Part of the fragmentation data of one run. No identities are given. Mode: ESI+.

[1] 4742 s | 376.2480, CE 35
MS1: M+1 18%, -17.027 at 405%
• "151.099","16.58"
• "153.108","20.21"
• "200.836","21.14"
• "286.036","17.57"
• "295.119","19.35"
• "313.359","34.03"
• "314.296","44.36"
• "333.276","19.04"
• "358.269","100.00"
• "359.218","47.95"

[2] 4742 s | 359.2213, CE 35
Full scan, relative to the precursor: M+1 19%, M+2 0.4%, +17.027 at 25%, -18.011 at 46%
• "191.175","4.16"
• "260.206","6.88"
• "299.341","5.41"
• "304.244","3.08"
• "324.143","7.71"
• "341.421","100.00"
• "342.269","43.24"

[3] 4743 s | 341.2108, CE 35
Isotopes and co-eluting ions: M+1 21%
• "149.014","81.59"
• "175.132","4.76"
• "177.031","15.88"
• "191.042","24.84"
• "215.128","4.63"
• "217.065","12.72"
• "243.086","81.05"
• "267.151","7.31"
• "285.217","12.29"
• "323.229","100.00"

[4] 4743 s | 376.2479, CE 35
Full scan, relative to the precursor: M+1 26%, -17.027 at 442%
• "105.991","8.42"
• "238.979","9.14"
• "269.197","11.91"
• "313.303","17.40"
• "314.203","7.61"
• "315.717","9.18"
• "319.199","16.89"
• "341.308","7.71"
• "355.206","8.01"
• "358.289","100.00"

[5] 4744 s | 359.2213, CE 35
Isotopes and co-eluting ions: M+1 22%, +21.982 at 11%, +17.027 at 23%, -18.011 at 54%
• "297.321","4.17"
• "315.228","4.11"
• "324.161","3.60"
• "341.346","100.00"
• "342.371","35.25"

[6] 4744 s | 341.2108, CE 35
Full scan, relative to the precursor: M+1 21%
• "149.069","31.05"
• "150.023","20.48"
• "177.050","8.13"
• "190.977","9.70"
• "192.132","6.82"
• "243.134","37.70"
• "244.174","34.28"
• "314.392","32.69"
• "323.179","35.96"
• "324.257","100.00"

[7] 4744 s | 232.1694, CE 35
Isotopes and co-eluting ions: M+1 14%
• "92.979","3.08"
• "104.983","12.51"
• "110.915","100.00"
• "121.940","30.88"

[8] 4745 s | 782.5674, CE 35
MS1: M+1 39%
• "369.268","3.36"
• "417.296","3.48"
• "492.109","5.29"
• "502.467","100.00"
• "520.416","52.34"
• "564.485","3.50"
• "599.652","10.63"
• "688.580","4.03"
• "690.596","4.84"

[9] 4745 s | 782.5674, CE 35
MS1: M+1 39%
• "307.193","3.77"
• "313.956","8.29"
• "495.276","4.58"
• "502.345","100.00"
• "503.228","44.41"
• "520.218","64.40"
• "521.332","29.59"
• "542.587","4.44"
• "599.531","10.62"
• "765.268","15.59"

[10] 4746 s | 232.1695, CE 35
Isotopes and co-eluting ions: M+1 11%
• "105.010","11.51"
• "110.931","100.00"
• "121.922","28.74"

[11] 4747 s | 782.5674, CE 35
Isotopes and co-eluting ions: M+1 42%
• "287.356","3.62"
• "381.412","6.05"
• "502.409","100.00"
• "520.301","39.14"
• "599.408","7.09"
• "610.090","15.56"
• "763.198","3.05"

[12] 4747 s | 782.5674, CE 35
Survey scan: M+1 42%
• "276.731","4.31"
• "343.414","4.17"
• "502.454","100.00"
• "503.362","17.08"
• "506.497","7.24"
• "520.429","58.06"
• "521.556","4.14"
• "599.543","16.28"
• "665.494","3.98"
• "765.504","6.70"

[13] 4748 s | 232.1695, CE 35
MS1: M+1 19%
• "93.000","3.96"
• "104.939","10.22"
• "110.967","100.00"
• "121.976","29.39"

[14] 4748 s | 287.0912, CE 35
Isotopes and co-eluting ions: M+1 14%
• "202.908","100.00"

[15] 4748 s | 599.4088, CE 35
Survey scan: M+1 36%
• "221.201","100.00"
• "247.273","12.01"
• "299.217","14.93"
• "391.311","48.00"
• "415.083","11.85"
• "419.304","13.89"
• "427.474","19.04"
• "507.390","49.02"
• "563.367","17.27"
• "581.440","63.57"

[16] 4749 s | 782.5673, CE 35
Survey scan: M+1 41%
• "325.312","5.53"
• "381.243","5.32"
• "399.362","4.31"
• "502.464","100.00"
• "513.538","5.61"
• "520.365","77.49"
• "599.123","12.82"
• "620.356","5.97"
• "708.284","3.59"
• "764.452","7.60"

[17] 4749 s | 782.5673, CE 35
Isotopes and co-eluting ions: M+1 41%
• "443.136","9.11"
• "493.193","3.56"
• "502.399","100.00"
• "503.348","18.40"
• "520.354","70.75"
• "521.391","25.42"
• "569.084","4.13"
• "600.361","3.54"
• "693.637","4.16"
• "721.366","5.06"

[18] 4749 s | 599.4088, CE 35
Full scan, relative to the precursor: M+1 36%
• "203.094","10.46"
• "209.119","11.71"
• "221.143","100.00"
• "299.205","11.08"
• "373.388","9.09"
• "391.300","39.79"
• "419.354","17.13"
• "427.329","33.08"
• "507.337","42.43"
• "581.430","71.53"

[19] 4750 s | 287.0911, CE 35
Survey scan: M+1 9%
• "200.985","3.66"
• "202.147","7.04"
• "203.000","100.00"

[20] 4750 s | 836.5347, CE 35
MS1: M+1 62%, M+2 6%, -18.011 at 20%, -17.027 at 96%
• "313.313","53.56"
• "335.367","28.88"
• "541.265","17.25"
• "563.289","9.61"
• "573.467","68.07"
• "591.370","91.75"
• "681.729","10.85"
• "783.320","22.36"
• "801.358","34.38"
• "819.289","100.00"

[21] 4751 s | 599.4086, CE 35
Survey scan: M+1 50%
• "211.108","12.23"
• "221.167","100.00"
• "299.336","10.82"
• "365.277","15.10"
• "391.275","47.36"
• "419.359","16.64"
• "427.402","14.70"
• "507.378","50.29"
• "563.483","10.05"
• "581.397","62.84"

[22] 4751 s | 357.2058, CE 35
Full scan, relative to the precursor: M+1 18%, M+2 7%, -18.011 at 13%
• "165.153","56.88"
• "217.158","33.84"
• "283.147","30.18"
• "299.251","43.75"
• "310.309","32.91"
• "314.684","37.16"
• "315.361","57.96"
• "321.078","48.88"
• "326.901","60.50"
• "329.279","100.00"

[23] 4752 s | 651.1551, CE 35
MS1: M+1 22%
• "271.055","100.00"
• "433.093","4.93"
• "475.010","4.47"
• "519.057","65.23"
• "565.222","4.47"

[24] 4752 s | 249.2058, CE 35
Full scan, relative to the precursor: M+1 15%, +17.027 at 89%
• "100.970","5.40"
• "114.929","31.18"
• "116.919","8.73"
• "172.939","100.00"
• "174.999","7.20"
• "207.118","4.81"
• "221.106","3.24"
• "231.003","12.79"

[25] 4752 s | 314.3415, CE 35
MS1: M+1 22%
• "286.317","13.45"
• "296.304","100.00"
• "297.209","3.15"

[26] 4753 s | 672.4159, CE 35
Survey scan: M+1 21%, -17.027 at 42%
• "353.005","35.38"
• "498.814","34.11"
• "503.678","42.50"
• "507.400","63.67"
• "568.121","93.36"
• "572.467","33.62"
• "576.576","40.01"
• "627.486","35.72"
• "644.665","40.75"
• "654.960","100.00"

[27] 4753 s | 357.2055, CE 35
• "165.150","5.22"
• "203.086","5.27"
• "272.186","10.09"
• "283.063","18.60"
• "299.227","6.30"
• "310.311","6.47"
• "315.321","6.34"
• "321.230","10.71"
• "328.650","8.15"
• "339.294","100.00"

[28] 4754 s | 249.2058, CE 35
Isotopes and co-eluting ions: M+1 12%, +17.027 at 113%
• "100.962","7.67"
• "115.017","36.13"
• "116.875","12.65"
• "173.152","100.00"
• "191.034","3.34"
• "192.994","7.13"
• "230.981","18.19"

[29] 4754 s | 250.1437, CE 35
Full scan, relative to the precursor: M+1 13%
• "115.066","15.03"
• "124.154","11.79"
• "135.971","19.86"
• "152.126","10.80"
• "173.882","30.83"
• "204.194","28.61"
• "222.187","27.47"
• "232.175","100.00"
• "232.899","10.35"
• "235.270","26.22"

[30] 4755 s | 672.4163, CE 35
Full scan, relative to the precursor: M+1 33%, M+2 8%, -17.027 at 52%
• "331.321","39.43"
• "437.396","25.90"
• "522.933","36.77"
• "612.440","64.21"
• "625.897","56.35"
• "637.525","63.43"
• "641.852","48.66"
• "653.456","26.64"
• "654.536","100.00"
• "655.547","85.45"

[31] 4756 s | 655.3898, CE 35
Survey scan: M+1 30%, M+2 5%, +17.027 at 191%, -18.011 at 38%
• "225.207","44.63"
• "251.281","29.17"
• "469.234","30.35"
• "488.262","33.57"
• "491.082","46.53"
• "546.998","25.20"
• "549.004","48.10"
• "551.221","46.22"
• "637.139","100.00"
• "637.859","56.30"

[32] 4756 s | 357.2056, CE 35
• "161.076","23.47"
• "165.038","35.57"
• "191.241","44.43"
• "198.999","35.28"
• "205.177","21.81"
• "217.145","31.23"
• "269.146","49.19"
• "283.241","22.35"
• "296.315","100.00"
• "327.233","23.01"

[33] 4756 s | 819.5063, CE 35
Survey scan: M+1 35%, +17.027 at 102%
• "261.116","12.65"
• "313.301","38.84"
• "335.227","7.34"
• "541.267","21.68"
• "563.317","30.54"
• "573.487","22.41"
• "591.326","100.00"
• "657.416","8.78"
• "783.319","14.48"
• "801.474","61.43"

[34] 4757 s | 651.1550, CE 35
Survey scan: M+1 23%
• "271.159","100.00"
• "433.236","4.66"
• "475.127","5.46"
• "519.097","60.21"
• "565.135","5.13"

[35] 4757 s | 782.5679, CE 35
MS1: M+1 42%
• "320.663","16.20"
• "398.989","15.00"
• "402.073","12.82"
• "502.438","61.52"
• "503.358","47.95"
• "504.314","32.81"
• "521.437","100.00"
• "522.506","24.01"
• "600.842","22.60"
• "650.523","13.38"

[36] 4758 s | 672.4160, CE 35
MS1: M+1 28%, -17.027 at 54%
• "235.230","21.69"
• "331.286","34.99"
• "450.849","31.10"
• "475.248","28.10"
• "479.228","33.23"
• "538.070","20.69"
• "625.766","34.84"
• "628.253","23.83"
• "654.320","100.00"
• "655.213","33.79"

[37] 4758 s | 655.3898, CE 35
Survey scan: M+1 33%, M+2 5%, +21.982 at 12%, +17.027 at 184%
• "313.150","32.86"
• "367.352","31.64"
• "427.065","38.67"
• "481.481","31.71"
• "551.106","31.74"
• "593.427","33.81"
• "595.362","67.43"
• "636.815","59.47"
• "637.418","100.00"
• "646.424","84.03"

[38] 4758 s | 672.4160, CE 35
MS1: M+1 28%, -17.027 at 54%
• "384.737","33.18"
• "403.210","43.82"
• "490.202","44.26"
• "531.166","29.88"
• "541.315","63.09"
• "555.686","49.56"
• "575.495","31.71"
• "613.459","39.79"
• "630.029","63.62"
• "655.449","100.00"

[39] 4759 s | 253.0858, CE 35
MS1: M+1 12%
• "103.012","4.08"
• "129.042","10.52"
• "150.996","100.00"
• "167.169","3.24"
• "185.102","3.97"
• "196.977","6.62"
• "225.091","9.47"
• "235.228","6.57"
• "238.101","20.84"

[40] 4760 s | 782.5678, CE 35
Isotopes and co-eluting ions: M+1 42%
• "321.067","15.58"
• "502.458","34.55"
• "503.484","62.40"
• "504.368","100.00"
• "522.401","61.91"
• "600.827","14.61"
• "601.516","15.04"
• "615.762","19.31"
• "622.386","12.88"
• "766.495","40.38"

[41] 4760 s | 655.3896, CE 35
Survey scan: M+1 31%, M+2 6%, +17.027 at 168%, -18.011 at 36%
• "331.205","25.27"
• "451.104","33.57"
• "491.320","40.45"
• "503.453","30.64"
• "507.431","28.91"
• "551.173","34.23"
• "581.516","56.79"
• "597.214","37.79"
• "619.551","24.24"
• "637.355","100.00"

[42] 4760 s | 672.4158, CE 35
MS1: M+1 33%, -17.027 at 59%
• "337.263","29.86"
• "457.479","21.70"
• "473.548","28.78"
• "502.454","22.79"
• "575.540","20.40"
• "601.175","30.44"
• "629.520","34.13"
• "637.677","27.78"
• "655.233","100.00"
• "656.041","26.39"

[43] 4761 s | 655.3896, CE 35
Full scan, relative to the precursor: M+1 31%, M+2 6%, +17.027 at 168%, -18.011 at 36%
• "382.349","62.55"
• "408.340","58.06"
• "468.316","53.61"
• "502.483","63.28"
• "526.372","85.50"
• "552.308","64.70"
• "597.157","100.00"
• "610.354","46.04"
• "639.036","95.26"
• "642.323","88.48"

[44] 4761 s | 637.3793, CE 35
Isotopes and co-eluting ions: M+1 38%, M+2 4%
• "313.244","100.00"
• "341.349","3.06"
• "355.187","3.93"
• "409.276","5.07"
• "439.228","13.50"
• "457.321","64.75"
• "475.241","13.88"
• "619.442","3.73"

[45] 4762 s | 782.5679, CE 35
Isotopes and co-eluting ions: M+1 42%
• "502.238","41.70"
• "503.473","97.07"
• "504.495","100.00"
• "520.556","95.12"
• "521.304","93.16"
• "522.571","88.33"
• "622.559","58.01"
• "695.061","42.07"
• "752.466","67.19"
• "762.146","35.86"

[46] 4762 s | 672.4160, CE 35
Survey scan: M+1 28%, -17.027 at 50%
• "221.258","36.38"
• "237.147","35.91"
• "293.131","66.41"
• "387.390","38.48"
• "586.295","31.30"
• "587.256","35.18"
• "629.344","100.00"
• "640.303","33.86"
• "653.045","38.40"
• "655.312","61.91"

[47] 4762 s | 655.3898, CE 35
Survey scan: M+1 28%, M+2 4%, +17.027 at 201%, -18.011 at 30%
• "247.209","22.64"
• "476.336","16.77"
• "522.380","29.81"
• "550.562","18.51"
• "558.067","17.74"
• "570.668","38.65"
• "584.396","40.09"
• "606.687","24.45"
• "638.440","100.00"
• "639.315","55.96"

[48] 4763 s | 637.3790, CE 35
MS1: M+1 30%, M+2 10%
• "313.383","100.00"
• "439.197","14.07"
• "457.346","70.70"
• "475.300","12.35"
• "619.229","5.47"

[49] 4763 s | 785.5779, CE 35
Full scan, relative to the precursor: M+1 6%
• "501.449","92.33"
• "503.903","83.84"
• "504.713","63.18"
• "548.177","49.85"
• "579.729","59.08"
• "599.529","57.08"
• "623.443","55.42"
• "658.070","80.08"
• "726.955","100.00"
• "767.500","93.99"

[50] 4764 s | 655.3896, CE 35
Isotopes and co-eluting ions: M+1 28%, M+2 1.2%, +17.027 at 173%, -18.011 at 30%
• "369.077","24.78"
• "441.398","28.83"
• "449.123","17.96"
• "503.602","30.47"
• "549.410","27.78"
• "554.426","22.46"
• "635.011","27.00"
• "637.671","22.73"
• "638.660","100.00"
• "639.265","34.64"

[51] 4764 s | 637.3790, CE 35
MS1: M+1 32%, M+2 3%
• "313.249","100.00"
• "385.252","3.99"
• "409.288","3.26"
• "421.326","3.31"
• "439.106","16.43"
• "457.330","71.09"
• "475.173","14.48"
• "619.346","3.30"

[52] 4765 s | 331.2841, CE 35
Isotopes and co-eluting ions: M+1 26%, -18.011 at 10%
• "105.971","4.76"
• "252.990","3.55"
• "254.862","3.28"
• "268.198","3.52"
• "313.320","100.00"

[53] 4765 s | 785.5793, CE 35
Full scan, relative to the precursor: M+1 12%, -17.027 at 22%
• "415.398","34.67"
• "520.123","33.59"
• "521.516","32.84"
• "602.726","55.47"
• "623.301","36.74"
• "644.699","48.95"
• "656.775","34.99"
• "675.158","31.20"
• "725.463","45.31"
• "767.562","100.00"

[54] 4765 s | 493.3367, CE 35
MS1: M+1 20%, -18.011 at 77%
• "227.031","14.92"
• "261.305","30.54"
• "373.462","24.39"
• "379.375","16.56"
• "387.199","22.30"
• "391.074","17.19"
• "433.268","14.16"
• "435.359","30.05"
• "448.421","13.77"
• "475.239","100.00"

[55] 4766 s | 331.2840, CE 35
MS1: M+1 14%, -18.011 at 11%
• "102.073","3.12"
• "105.934","4.02"
• "252.999","4.04"
• "313.338","100.00"

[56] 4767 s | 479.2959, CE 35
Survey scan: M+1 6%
• "338.373","60.94"
• "435.401","5.32"
• "461.290","100.00"

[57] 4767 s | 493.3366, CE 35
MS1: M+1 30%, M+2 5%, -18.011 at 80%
• "242.265","44.56"
• "251.093","34.01"
• "296.293","100.00"
• "321.184","37.04"
• "345.030","34.79"
• "358.140","32.42"
• "391.169","36.82"
• "475.149","36.91"
• "484.071","47.41"
• "485.275","46.80"

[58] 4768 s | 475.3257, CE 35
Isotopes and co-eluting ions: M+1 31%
• "238.954","3.55"
• "271.151","31.74"
• "313.353","100.00"
• "385.180","5.38"
• "457.294","22.58"

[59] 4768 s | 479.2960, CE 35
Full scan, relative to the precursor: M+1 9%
• "264.244","3.94"
• "337.259","9.21"
• "338.292","100.00"
• "418.288","4.99"
• "435.274","3.51"
• "460.667","15.41"
• "461.287","87.74"

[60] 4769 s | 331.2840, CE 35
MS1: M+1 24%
• "102.070","3.74"
• "106.018","3.80"
• "312.313","47.00"
• "313.317","100.00"

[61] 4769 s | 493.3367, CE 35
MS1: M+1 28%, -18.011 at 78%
• "214.975","19.08"
• "270.879","20.45"
• "296.353","67.92"
• "329.236","26.95"
• "355.118","29.88"
• "419.399","42.72"
• "431.515","25.20"
• "451.061","21.00"
• "464.706","29.81"
• "475.479","100.00"

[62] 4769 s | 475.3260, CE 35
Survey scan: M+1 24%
• "201.119","4.75"
• "239.280","4.00"
• "271.075","24.07"
• "313.391","100.00"
• "355.326","4.07"
• "385.135","4.44"
• "430.931","3.00"
• "439.166","4.74"
• "457.289","19.14"

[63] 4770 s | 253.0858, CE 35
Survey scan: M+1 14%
• "129.014","9.34"
• "151.002","100.00"
• "152.014","4.53"
• "168.833","3.40"
• "179.136","3.51"
• "197.149","4.17"
• "225.179","13.50"
• "235.120","4.34"
• "238.200","12.37"

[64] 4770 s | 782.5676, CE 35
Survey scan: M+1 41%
• "373.431","9.20"
• "471.346","10.81"
• "502.427","100.00"
• "520.498","34.01"
• "648.704","5.03"
• "655.277","4.71"

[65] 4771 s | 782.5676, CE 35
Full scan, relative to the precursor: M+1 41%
• "286.115","8.03"
• "316.115","9.28"
• "502.502","100.00"
• "503.412","27.29"
• "520.381","48.97"
• "521.461","33.67"
• "600.608","12.24"
• "702.533","9.11"
• "723.769","10.13"
• "765.322","9.31"

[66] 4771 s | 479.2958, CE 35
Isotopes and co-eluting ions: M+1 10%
• "337.270","11.00"
• "338.408","84.86"
• "418.096","3.00"
• "461.179","100.00"

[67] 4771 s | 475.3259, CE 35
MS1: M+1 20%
• "239.118","3.99"
• "271.055","36.87"
• "312.727","7.45"
• "313.333","100.00"
• "377.303","3.16"
• "439.370","7.31"
• "457.254","46.19"

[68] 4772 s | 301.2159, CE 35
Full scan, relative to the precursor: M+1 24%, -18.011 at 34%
• "133.075","3.36"
• "185.109","4.13"
• "209.208","3.23"
• "225.212","24.45"
• "227.208","6.90"
• "243.262","27.15"
• "265.192","16.54"
• "283.215","100.00"
• "286.081","9.57"

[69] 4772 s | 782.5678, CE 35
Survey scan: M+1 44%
• "249.115","23.99"
• "299.369","7.67"
• "407.406","9.08"
• "451.465","5.07"
• "502.438","100.00"
• "520.361","85.06"
• "537.456","11.49"
• "599.327","5.56"
• "763.720","7.92"
• "764.679","6.46"

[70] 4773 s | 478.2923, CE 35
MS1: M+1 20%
• "263.224","4.61"
• "337.364","79.30"
• "417.112","4.14"
• "460.166","100.00"

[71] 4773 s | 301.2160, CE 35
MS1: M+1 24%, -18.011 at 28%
• "225.139","27.83"
• "227.126","6.67"
• "243.152","24.61"
• "265.231","14.94"
• "269.237","3.50"
• "283.199","100.00"
• "286.004","6.26"

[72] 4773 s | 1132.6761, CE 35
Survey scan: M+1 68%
• "591.487","21.42"
• "780.349","33.03"
• "801.274","11.94"
• "836.485","19.82"
• "970.441","17.35"
• "1041.164","37.21"
• "1110.492","100.00"

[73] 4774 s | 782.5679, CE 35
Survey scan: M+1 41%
• "291.302","4.89"
• "341.209","9.17"
• "349.342","5.89"
• "443.156","6.69"
• "502.369","100.00"
• "520.193","43.43"
• "599.554","7.24"
• "643.469","10.53"
• "722.774","7.52"
• "764.353","6.87"

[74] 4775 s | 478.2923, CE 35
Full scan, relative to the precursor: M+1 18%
• "263.292","4.44"
• "337.299","70.17"
• "417.174","4.34"
• "460.205","100.00"

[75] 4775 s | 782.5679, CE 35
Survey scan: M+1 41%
• "220.989","3.56"
• "367.435","4.19"
• "456.300","4.52"
• "465.050","5.14"
• "502.412","100.00"
• "503.398","33.72"
• "520.370","62.70"
• "521.391","14.75"
• "599.365","6.05"

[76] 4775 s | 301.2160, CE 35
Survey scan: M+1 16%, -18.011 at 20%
• "209.148","3.21"
• "223.188","3.84"
• "225.228","29.83"
• "227.266","5.20"
• "241.190","4.56"
• "243.139","29.15"
• "265.304","14.23"
• "283.158","100.00"
• "286.119","5.87"

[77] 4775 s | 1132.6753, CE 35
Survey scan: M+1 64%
• "472.227","28.56"
• "594.489","41.75"
• "797.565","47.02"
• "807.156","52.05"
• "970.673","100.00"
• "1024.915","47.05"
• "1114.559","47.71"

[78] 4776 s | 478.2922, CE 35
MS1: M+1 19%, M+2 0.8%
• "263.283","4.86"
• "337.309","75.00"
• "417.194","3.76"
• "460.198","100.00"

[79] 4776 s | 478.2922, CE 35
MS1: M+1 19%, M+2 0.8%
• "265.252","5.15"
• "337.336","12.33"
• "338.356","12.29"
• "339.365","67.43"
• "419.027","4.47"
• "460.236","4.68"
• "462.220","100.00"

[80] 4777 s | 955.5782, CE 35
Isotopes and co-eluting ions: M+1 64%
• "335.334","8.77"
• "387.406","6.08"
• "460.227","31.27"
• "477.750","8.38"
• "478.359","100.00"
• "661.738","7.77"
• "705.349","7.43"
• "779.271","14.92"
• "793.520","9.94"
• "937.776","5.98"

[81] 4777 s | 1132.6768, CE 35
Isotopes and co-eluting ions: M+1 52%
• "645.809","73.34"
• "688.577","60.45"
• "776.126","100.00"
• "970.284","91.21"
• "1114.667","82.18"

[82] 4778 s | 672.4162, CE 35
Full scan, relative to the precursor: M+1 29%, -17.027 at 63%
• "315.255","49.00"
• "331.134","100.00"
• "461.465","51.66"
• "475.461","46.61"
• "503.305","52.34"
• "532.092","48.68"
• "567.657","43.77"
• "569.212","39.77"
• "598.575","38.65"
• "654.848","56.25"

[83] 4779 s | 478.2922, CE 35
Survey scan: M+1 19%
• "337.316","13.65"
• "338.321","9.47"
• "339.414","55.03"
• "419.108","3.67"
• "460.349","3.78"
• "462.222","100.00"

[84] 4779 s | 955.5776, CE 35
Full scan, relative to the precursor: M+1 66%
• "383.243","3.89"
• "460.410","13.13"
• "478.217","100.00"
• "540.379","4.48"
• "667.124","3.24"
• "709.550","4.78"
• "923.914","5.03"
• "937.401","6.40"

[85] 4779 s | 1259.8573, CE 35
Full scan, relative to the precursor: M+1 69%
• "727.482","16.48"
• "1139.868","100.00"
• "1241.656","16.55"

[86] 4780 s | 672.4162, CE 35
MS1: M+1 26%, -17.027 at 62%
• "267.166","33.74"
• "368.981","33.76"
• "449.281","56.30"
• "521.419","30.54"
• "538.066","35.21"
• "587.033","43.55"
• "627.775","31.37"
• "637.363","38.70"
• "653.434","43.65"
• "655.143","100.00"

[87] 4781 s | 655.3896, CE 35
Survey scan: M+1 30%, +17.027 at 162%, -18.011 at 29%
• "409.387","12.47"
• "491.441","14.89"
• "534.280","14.42"
• "541.577","18.79"
• "543.157","13.01"
• "551.275","36.33"
• "595.390","19.46"
• "600.914","13.48"
• "636.856","100.00"
• "637.707","37.40"

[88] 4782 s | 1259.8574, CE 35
• "897.992","49.63"
• "938.253","100.00"

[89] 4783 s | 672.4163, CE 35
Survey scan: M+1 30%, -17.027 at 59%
• "369.112","18.05"
• "468.502","28.49"
• "541.184","22.24"
• "546.660","26.95"
• "568.181","45.09"
• "636.867","35.72"
• "640.529","30.62"
• "653.499","32.62"
• "654.291","59.57"
• "655.186","100.00"

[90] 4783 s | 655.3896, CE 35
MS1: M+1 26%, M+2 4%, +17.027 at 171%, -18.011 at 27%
• "327.120","29.74"
• "467.444","26.42"
• "491.159","50.29"
• "497.471","26.73"
• "502.119","32.67"
• "541.471","53.61"
• "551.069","33.96"
• "595.336","33.15"
• "619.213","21.42"
• "637.323","100.00"

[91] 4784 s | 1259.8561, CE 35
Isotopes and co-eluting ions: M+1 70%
• "935.382","61.52"
• "1071.776","100.00"

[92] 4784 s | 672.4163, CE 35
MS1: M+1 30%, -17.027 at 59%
• "330.986","46.83"
• "411.382","42.77"
• "505.048","46.95"
• "557.442","33.13"
• "563.579","41.28"
• "600.420","49.46"
• "627.096","48.46"
• "632.600","34.01"
• "655.129","100.00"
• "657.205","44.90"

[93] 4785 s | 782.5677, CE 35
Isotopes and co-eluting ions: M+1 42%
• "455.290","27.08"
• "502.498","97.12"
• "503.459","96.68"
• "520.144","50.54"
• "521.112","45.61"
• "522.459","100.00"
• "583.305","30.57"
• "643.615","32.54"
• "665.410","46.34"
• "748.281","39.50"

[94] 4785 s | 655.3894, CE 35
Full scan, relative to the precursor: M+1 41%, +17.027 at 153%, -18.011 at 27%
• "373.375","21.28"
• "401.422","19.20"
• "483.216","30.57"
• "522.152","17.60"
• "525.378","17.44"
• "595.303","37.40"
• "609.349","21.19"
• "636.821","100.00"
• "637.525","27.00"
• "638.338","15.82"

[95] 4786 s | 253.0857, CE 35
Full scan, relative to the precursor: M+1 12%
• "129.068","13.60"
• "151.051","100.00"
• "152.028","3.68"
• "185.119","4.29"
• "197.250","5.18"
• "207.215","4.18"
• "225.153","10.64"
• "235.111","7.45"
• "238.116","16.46"

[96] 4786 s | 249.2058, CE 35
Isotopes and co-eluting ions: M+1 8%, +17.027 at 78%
• "114.856","34.16"
• "116.898","13.65"
• "172.982","100.00"
• "175.042","7.28"
• "231.087","15.59"

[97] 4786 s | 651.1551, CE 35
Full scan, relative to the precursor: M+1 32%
• "271.059","100.00"
• "433.132","5.98"
• "519.114","59.42"
• "565.033","4.96"

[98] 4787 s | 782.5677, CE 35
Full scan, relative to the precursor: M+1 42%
• "438.513","22.17"
• "502.401","59.33"
• "503.340","100.00"
• "503.962","26.25"
• "521.548","29.37"
• "522.538","33.64"
• "556.724","30.66"
• "564.188","69.73"
• "586.003","24.26"
• "652.343","26.32"

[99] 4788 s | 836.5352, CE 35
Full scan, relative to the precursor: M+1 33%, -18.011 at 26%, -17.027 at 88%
• "313.363","72.17"
• "335.300","42.99"
• "539.309","20.13"
• "541.112","30.81"
• "563.450","39.09"
• "573.456","77.10"
• "591.282","54.44"
• "801.462","57.32"
• "818.501","34.20"
• "819.338","100.00"

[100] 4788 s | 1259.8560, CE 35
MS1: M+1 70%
• "431.179","18.10"
• "495.231","36.45"
• "553.513","21.56"
• "709.396","23.12"
• "943.550","100.00"
• "1128.403","31.42"
• "1201.210","24.73"

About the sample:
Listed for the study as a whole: Petroselinum crispum, blank sample
MS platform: LTQ-FT (Thermo Fisher Scientific)
Run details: cultivar: Paramount; treatment: greenhouse grown, 34S labeled; organism: Petroselinum crispum
Title: LC-MS analysis of parsley
